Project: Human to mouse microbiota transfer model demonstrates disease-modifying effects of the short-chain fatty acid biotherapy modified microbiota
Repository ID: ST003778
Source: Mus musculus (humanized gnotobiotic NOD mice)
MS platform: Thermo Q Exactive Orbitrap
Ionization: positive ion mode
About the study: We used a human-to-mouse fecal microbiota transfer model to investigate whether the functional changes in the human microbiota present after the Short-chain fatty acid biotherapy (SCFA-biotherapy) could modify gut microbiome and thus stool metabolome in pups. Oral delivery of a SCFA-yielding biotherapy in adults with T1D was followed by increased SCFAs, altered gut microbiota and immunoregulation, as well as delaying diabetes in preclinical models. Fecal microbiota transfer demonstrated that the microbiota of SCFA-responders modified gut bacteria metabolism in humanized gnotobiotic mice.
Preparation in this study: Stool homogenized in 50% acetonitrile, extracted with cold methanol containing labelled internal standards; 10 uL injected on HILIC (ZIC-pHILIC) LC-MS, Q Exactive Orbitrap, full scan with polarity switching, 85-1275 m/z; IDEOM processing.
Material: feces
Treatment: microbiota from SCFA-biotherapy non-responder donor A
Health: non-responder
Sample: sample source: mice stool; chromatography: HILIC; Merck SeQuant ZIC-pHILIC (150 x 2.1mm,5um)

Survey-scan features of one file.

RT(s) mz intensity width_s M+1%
313 208.0973 2.4e6 105 -
313 423.3627 1.8e6 63 -
313 302.1601 1.7e6 36 -
313 379.1025 1.5e6 17 -
313 293.1141 1.5e6 8 -
313 299.1723 1.5e6 25 -
313 404.1725 1.4e6 57 -
313 373.1433 1.4e6 16 -
313 323.1258 1.3e6 11 -
313 392.1340 1.2e6 79 -
313 265.0973 2.0e6 72 -
313 273.1817 1.8e6 29 -
313 381.1665 1.6e6 20 -
314 458.3716 2.6e6 58 -
314 268.0820 1.2e6 11 -
315 263.1030 2.1e6 25 -
315 390.1549 1.5e6 87 -
315 297.0970 1.4e6 21 -
315 441.2812 1.3e6 38 -
316 377.1704 3.8e6 33 -
316 254.1388 1.7e6 47 -
316 304.1875 1.6e6 32 -
317 442.3769 3.3e6 65 -
317 271.0618 2.0e6 7 -
317 313.1401 1.3e6 19 -
317 217.1076 1.2e6 55 -
318 405.1665 1.3e6 21 -
318 227.1647 1.2e6 66 -
318 331.1505 1.2e6 12 -
319 324.1580 2.8e6 35 -
319 194.1181 1.3e6 18 -
319 176.0922 1.2e6 13 -
319 268.2275 1.2e6 25 -
320 439.3576 3.7e6 64 -
320 281.1139 1.4e6 14 -
321 311.1605 4.3e6 50 -
321 246.1704 2.8e6 71 -
321 369.1747 1.4e6 11 -
321 290.1135 1.2e6 10 -
322 191.0919 1.5e6 69 -
